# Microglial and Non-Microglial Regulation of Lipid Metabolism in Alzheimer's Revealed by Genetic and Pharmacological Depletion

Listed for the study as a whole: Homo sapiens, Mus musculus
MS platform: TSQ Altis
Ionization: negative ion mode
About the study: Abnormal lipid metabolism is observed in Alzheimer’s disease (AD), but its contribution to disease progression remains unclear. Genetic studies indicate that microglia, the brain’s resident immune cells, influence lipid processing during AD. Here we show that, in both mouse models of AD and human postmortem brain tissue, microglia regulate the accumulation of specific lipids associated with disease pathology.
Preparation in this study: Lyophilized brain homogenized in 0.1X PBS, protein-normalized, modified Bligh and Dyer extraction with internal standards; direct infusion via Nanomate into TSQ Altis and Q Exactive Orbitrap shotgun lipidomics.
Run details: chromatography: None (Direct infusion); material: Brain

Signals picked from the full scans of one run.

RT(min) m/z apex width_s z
0.21 899.1 2.9e4 8 -
0.21 973.1 2.8e4 4 -
0.21 918.3 2.7e4 10 -
0.21 956.2 2.7e4 4 -
0.21 999.5 2.4e4 3 -
0.21 741.5 2.2e4 12 -
0.21 725.0 2.2e4 6 -
0.21 760.3 2.1e4 8 -
0.21 978.8 1.9e4 4 -
0.23 763.3 5.0e4 5 -
0.23 958.6 4.0e4 10 1
0.23 728.7 3.7e4 11 1
0.23 755.2 3.6e4 14 -
0.23 900.3 3.3e4 9 -
0.23 974.7 3.3e4 7 -
0.23 941.7 3.3e4 6 -
0.23 675.5 3.2e4 7 -
0.23 785.1 3.1e4 8 -
0.23 843.0 3.0e4 4 1
0.23 787.3 2.8e4 6 -
0.23 970.6 2.7e4 7 1
0.23 741.0 2.4e4 11 -
0.23 932.7 2.3e4 8 -
0.23 783.9 2.0e4 4 -
0.24 629.1 5.8e4 8 1
0.24 626.1 5.2e4 9 -
0.24 862.9 3.7e4 8 -
0.24 907.2 3.5e4 10 -
0.24 861.2 3.5e4 12 -
0.24 859.9 2.7e4 9 -
0.24 806.0 2.7e4 7 -
0.24 867.6 2.6e4 12 -
0.24 853.2 2.4e4 4 -
0.24 753.9 2.0e4 5 -
0.24 892.3 2.0e4 6 1
0.25 772.3 6.8e4 8 -
0.25 962.4 3.5e4 12 -
0.25 942.9 3.3e4 7 -
0.25 927.2 3.2e4 6 -
0.25 865.4 2.7e4 5 -
0.25 825.8 2.7e4 4 -
0.25 683.5 2.6e4 3 -
0.25 948.5 2.5e4 6 -
0.25 968.1 2.4e4 10 -
0.25 965.4 2.4e4 6 -
0.25 807.5 2.3e4 15 -
0.25 769.7 2.0e4 7 -
0.25 803.2 2.0e4 14 -
0.27 837.3 4.3e4 11 -
0.27 985.2 4.2e4 12 1
0.27 920.1 3.6e4 9 -
0.27 896.4 3.5e4 5 -
0.27 715.2 3.2e4 10 -
0.27 675.1 3.2e4 11 -
0.27 874.2 3.1e4 12 -
0.27 935.8 3.0e4 4 -
0.27 761.4 2.8e4 11 -
0.27 716.1 2.7e4 8 -
0.27 642.2 2.6e4 7 -
0.27 604.3 2.5e4 3 -
0.27 871.9 2.4e4 4 -
0.27 895.4 2.4e4 9 -
0.27 700.0 2.3e4 6 -
0.27 962.0 2.2e4 6 -
0.27 724.5 2.1e4 16 -
0.27 904.4 2.1e4 13 -
0.27 989.1 2.0e4 6 -
0.27 723.7 2.0e4 8 -
0.28 836.0 4.7e4 6 -
0.28 875.6 4.4e4 6 -
0.28 782.0 3.9e4 6 1
0.28 736.3 3.8e4 4 1
0.28 668.1 3.7e4 16 -
0.28 739.0 3.7e4 13 -
0.28 800.0 3.6e4 3 1
0.28 676.1 3.5e4 5 -
0.28 823.5 3.3e4 8 1
0.28 760.1 3.1e4 5 -
0.28 681.6 3.1e4 6 -
0.28 883.3 3.1e4 6 -
0.28 901.6 3.0e4 5 -
0.28 677.1 3.0e4 9 -
0.28 673.3 2.9e4 12 1
0.28 830.1 2.6e4 6 -
0.28 900.9 2.5e4 6 -
0.28 995.1 2.5e4 3 -
0.28 899.5 2.5e4 6 -
0.28 831.8 2.3e4 8 -
0.28 695.0 2.1e4 15 -
0.29 731.3 9.7e4 4 -
0.29 815.1 5.1e4 13 -
0.29 713.1 4.8e4 12 1
0.29 601.2 4.2e4 14 -
0.29 987.0 3.9e4 4 -
0.29 893.9 2.9e4 6 -
0.29 882.4 2.9e4 11 -
0.29 682.3 2.8e4 6 -
0.29 872.8 2.7e4 7 -
0.29 963.6 2.6e4 5 -
0.29 782.3 2.6e4 14 -
0.29 762.8 2.3e4 4 -
0.29 898.0 2.3e4 6 -
0.29 910.9 2.1e4 5 -
0.29 994.3 2.1e4 6 -
0.29 930.1 2.0e4 8 -
0.29 637.3 2.0e4 5 -
0.29 813.1 1.9e4 7 -
0.31 795.3 5.9e4 13 -
0.31 762.3 5.4e4 9 -
0.31 681.2 3.6e4 5 -
0.31 613.3 3.5e4 5 -
0.31 964.6 3.4e4 4 -
0.31 720.3 3.4e4 10 1
0.31 818.8 3.1e4 12 -
0.31 631.2 3.1e4 7 -
0.31 967.1 2.9e4 11 -
0.31 615.7 2.9e4 5 -
0.31 719.3 2.8e4 6 -
0.31 912.4 2.5e4 5 -
0.31 635.1 2.4e4 4 -
0.31 603.9 2.4e4 3 -
0.31 909.5 2.3e4 6 -
0.31 617.2 2.3e4 3 1
0.31 990.9 2.1e4 5 -
0.32 708.4 6.8e4 9 -
0.32 710.3 5.9e4 16 -
0.32 817.4 5.4e4 14 -
0.32 670.1 4.5e4 8 1
0.32 666.1 4.2e4 4 -
0.32 632.0 3.4e4 9 -
0.32 870.7 3.4e4 6 -
0.32 822.0 3.2e4 7 -
0.32 720.6 3.1e4 7 -
0.32 691.1 2.9e4 12 -
0.32 873.3 2.9e4 14 -
0.32 648.0 2.5e4 5 -
0.32 700.6 2.4e4 4 -
0.32 848.0 2.2e4 6 -
0.32 705.9 2.0e4 7 -
0.33 711.1 6.9e4 5 -
0.33 694.3 2.9e4 6 -
0.33 778.9 2.7e4 7 -
0.33 693.6 2.6e4 6 -
0.33 648.5 2.3e4 8 -
0.33 653.1 2.2e4 12 1
0.33 619.4 1.9e4 3 -
0.35 754.4 6.9e4 3 -
0.35 755.2 5.6e4 14 -
0.35 832.3 3.9e4 11 1
0.35 903.4 3.6e4 11 -
0.35 723.2 3.4e4 6 -
0.35 757.5 3.4e4 10 -
0.35 665.2 3.2e4 10 -
0.35 972.3 2.7e4 4 -
0.35 780.6 2.7e4 5 -
0.35 740.1 2.6e4 10 -
0.35 649.1 2.5e4 6 -
0.35 969.1 2.5e4 3 -
0.35 608.4 2.3e4 6 -
0.35 875.0 2.1e4 5 -
0.35 837.7 2.0e4 5 -
0.35 783.5 2.0e4 6 -
0.35 790.0 2.0e4 6 -
0.35 891.8 1.9e4 6 -
0.36 956.6 3.6e4 5 1
0.36 858.0 3.4e4 3 -
0.36 856.6 3.0e4 10 -
0.36 859.7 2.5e4 10 -
0.36 942.2 2.3e4 10 -
0.36 936.4 2.2e4 6 -
0.36 785.6 2.2e4 9 1
0.36 860.9 2.2e4 11 -
0.36 931.4 2.1e4 10 -
0.37 671.0 4.7e4 15 -
0.37 628.1 4.1e4 14 -
0.37 816.6 4.0e4 3 -
0.37 752.0 3.7e4 21 -
0.37 661.1 3.4e4 6 1
0.37 760.3 3.4e4 5 -
0.37 621.9 3.3e4 5 1
0.37 672.3 3.1e4 7 -
0.37 820.1 3.1e4 3 -
0.37 988.3 2.9e4 4 -
0.37 683.0 2.9e4 9 -
0.37 939.2 2.8e4 5 -
0.37 913.6 2.7e4 4 -
0.37 856.1 2.7e4 12 -
0.37 829.0 2.6e4 4 -
0.37 664.0 2.2e4 9 -
0.37 949.7 2.2e4 10 -
0.37 905.0 2.1e4 6 -
0.37 906.5 2.1e4 5 -
0.37 922.3 2.0e4 3 -
0.37 634.2 1.9e4 6 -
0.39 626.1 4.2e4 6 -
0.39 758.2 3.8e4 9 -
0.39 775.0 3.7e4 14 -
0.39 831.3 3.7e4 14 -
0.39 871.1 3.6e4 17 1
0.39 846.4 3.2e4 3 1
0.39 944.1 3.2e4 5 -
0.39 839.2 3.0e4 7 -
0.39 993.4 2.9e4 3 -
0.39 876.1 2.8e4 6 -
0.39 854.4 2.7e4 11 -
0.39 947.4 2.5e4 4 -
0.39 736.9 2.4e4 10 -
0.39 844.3 2.4e4 10 -
0.39 651.1 2.3e4 4 -
0.39 800.5 2.3e4 14 -
0.39 960.1 2.2e4 4 -
0.39 612.3 2.2e4 6 -
0.39 615.0 2.1e4 11 -
0.40 894.3 4.2e4 9 -
0.40 797.4 3.7e4 14 -
0.40 667.6 3.6e4 6 -
0.40 703.0 3.3e4 9 -
0.40 749.2 3.3e4 11 -
0.40 700.6 3.3e4 10 -
0.40 809.8 3.1e4 7 -
0.40 811.2 3.1e4 3 -
0.40 696.2 3.1e4 5 1
0.40 737.5 3.0e4 6 -
0.40 983.2 2.9e4 5 -
0.40 771.9 2.7e4 6 -
0.40 916.7 2.6e4 6 -
0.40 979.1 2.6e4 6 -
0.40 951.3 2.4e4 4 -
0.40 929.6 2.3e4 5 -
0.40 991.3 2.3e4 7 -
0.40 954.4 2.1e4 10 -
0.40 965.7 2.1e4 6 -
0.40 785.2 2.1e4 20 -
0.40 933.1 2.0e4 6 -
0.41 890.4 4.2e4 9 1
0.41 909.5 3.8e4 3 -
0.41 908.4 3.7e4 6 -
0.41 644.6 3.6e4 4 -
0.41 830.9 3.2e4 7 -
0.41 808.4 3.1e4 6 -
0.41 911.4 2.8e4 5 1
0.41 727.7 2.7e4 6 -
0.41 736.1 2.7e4 10 -
0.41 920.4 2.7e4 6 1
0.41 611.0 2.4e4 9 -
0.41 639.1 2.3e4 3 -
0.41 828.1 2.2e4 4 -
0.41 953.7 2.1e4 12 -
0.41 887.4 2.1e4 9 -
0.43 662.4 3.9e4 2 -
0.43 643.3 3.8e4 4 -
0.43 792.3 3.7e4 19 -
0.43 726.1 3.4e4 6 -
0.43 788.1 3.3e4 5 -
0.43 874.6 3.3e4 4 -
0.43 812.1 3.2e4 9 -
0.43 825.0 3.0e4 6 -
0.43 645.8 2.9e4 4 -
0.43 809.3 2.8e4 14 -
0.43 970.7 2.8e4 3 -
0.43 894.7 2.8e4 7 -
0.43 701.4 2.7e4 14 -
0.43 745.0 2.6e4 6 -
0.43 645.1 2.4e4 21 -
0.43 966.7 2.3e4 9 -
0.43 904.7 2.3e4 10 -
0.43 962.2 2.1e4 6 -
0.43 819.6 2.0e4 6 -
0.43 606.8 1.9e4 19 -
0.44 689.2 1.3e5 6 1
0.44 794.6 6.1e4 12 -
0.44 802.3 6.0e4 4 1
0.44 804.4 5.1e4 4 -
0.44 711.5 5.0e4 5 -
0.44 943.0 3.9e4 5 -
0.44 759.9 3.4e4 8 -
0.44 806.2 3.3e4 4 -
0.44 985.4 3.2e4 11 -
0.44 853.0 2.9e4 6 -
0.44 906.1 2.9e4 10 -
0.44 940.4 2.9e4 3 -
0.44 659.3 2.8e4 18 -
0.44 603.0 2.8e4 4 -
0.44 729.4 2.6e4 11 -
0.44 683.9 2.5e4 8 -
0.44 782.8 2.4e4 8 -
0.44 932.4 2.4e4 17 -
0.44 827.1 2.3e4 6 -
0.44 674.1 2.1e4 10 -
0.44 618.3 2.1e4 8 -
0.44 993.0 2.0e4 5 -
0.44 916.0 2.0e4 4 -
0.44 692.3 1.9e4 4 -
0.44 914.5 1.9e4 12 -
0.45 667.1 4.7e4 14 -
0.45 990.4 3.0e4 10 -
0.45 714.2 3.0e4 12 -
0.45 702.4 2.8e4 7 -
0.45 783.2 2.7e4 4 -
0.45 870.2 2.4e4 17 -
0.45 908.1 2.4e4 6 -
0.45 988.0 2.3e4 5 -
0.45 890.9 2.2e4 10 -
0.45 718.8 2.2e4 4 -
0.45 619.0 2.1e4 22 -
0.45 982.3 1.9e4 21 1
0.47 746.5 6.7e4 3 -
0.47 898.5 3.9e4 5 -
0.47 872.3 3.6e4 6 -
0.47 820.4 3.5e4 8 1
0.47 602.2 3.4e4 6 -
0.47 744.3 3.2e4 12 1
0.47 902.0 3.2e4 6 -
0.47 832.7 2.9e4 6 -
0.47 693.3 2.9e4 7 -
0.47 866.6 2.8e4 10 -
0.47 712.0 2.7e4 11 -
0.47 688.0 2.4e4 10 -
0.47 630.1 2.3e4 10 -
0.47 930.6 2.2e4 12 1
0.47 786.0 2.1e4 5 -
0.47 717.6 2.0e4 7 -
0.47 706.2 2.0e4 4 -
0.48 650.1 6.9e4 3 -
0.48 750.6 4.1e4 9 -
0.48 899.2 4.0e4 7 1
0.48 852.5 4.0e4 9 -
0.48 726.4 4.0e4 15 -
0.48 642.1 3.9e4 6 -
0.48 640.2 3.8e4 6 -
0.48 928.4 3.7e4 7 -
0.48 754.3 3.6e4 6 -
0.48 684.8 3.4e4 5 -
0.48 636.0 3.3e4 6 -
0.48 931.3 3.0e4 17 -
0.48 897.5 2.9e4 6 -
0.48 875.1 2.6e4 4 -
0.48 878.0 2.3e4 10 -
0.48 975.4 2.3e4 6 1
0.48 887.1 2.3e4 9 -
0.48 894.0 2.1e4 6 -
0.48 883.9 2.1e4 12 -
0.48 851.4 2.0e4 7 -
0.48 800.2 2.0e4 6 -
0.49 827.6 4.3e4 4 -
0.49 637.1 3.4e4 6 -
0.49 690.1 3.3e4 3 -
0.49 907.6 3.2e4 10 -
0.49 696.3 3.0e4 2 -
0.49 658.2 2.7e4 10 -
0.49 861.4 2.7e4 5 -
0.49 883.3 2.7e4 4 -
0.49 764.0 2.6e4 3 -
0.49 697.4 2.5e4 6 -
0.49 879.0 2.5e4 5 -
0.49 712.5 2.3e4 13 -
0.49 994.5 2.3e4 6 -
0.51 879.6 4.6e4 6 -
0.51 880.5 4.5e4 3 -
0.51 636.5 4.4e4 4 -
0.51 658.6 3.4e4 11 -
0.51 661.4 2.8e4 6 -
0.51 604.3 2.8e4 10 -
0.51 781.6 2.7e4 16 -
0.51 959.5 2.5e4 4 -
0.51 717.1 2.5e4 2 -
0.51 927.9 2.4e4 7 -
0.51 691.9 2.4e4 13 -
0.51 652.8 2.4e4 11 -
0.51 669.7 2.3e4 4 -
0.52 837.2 4.7e4 6 -
0.52 628.1 4.0e4 7 -
0.52 864.0 3.9e4 3 -
0.52 888.3 3.2e4 11 -
0.52 862.9 3.1e4 9 -
0.52 704.4 3.1e4 10 1
0.52 779.7 2.9e4 7 -
0.52 703.4 2.3e4 10 -
0.52 652.0 2.2e4 11 -
0.52 707.1 2.2e4 6 -
0.53 797.8 4.2e4 8 -
0.53 623.2 3.0e4 6 -
0.53 973.7 2.5e4 6 -
0.53 682.3 2.4e4 18 -
0.53 620.1 2.4e4 8 -
0.55 844.5 4.4e4 12 1
0.55 726.2 4.3e4 10 -
0.55 751.5 4.2e4 8 -
0.55 626.1 4.2e4 12 -
0.55 756.0 3.6e4 11 -
0.55 862.3 3.6e4 12 -
0.55 940.2 3.5e4 7 -
0.55 693.0 3.3e4 5 -
0.55 874.2 3.1e4 4 -
0.55 964.1 3.1e4 4 -
0.55 812.3 2.7e4 7 -
0.55 680.4 2.6e4 14 -
0.55 725.4 2.2e4 6 -
0.55 957.5 2.1e4 9 -
0.55 821.0 2.0e4 10 1
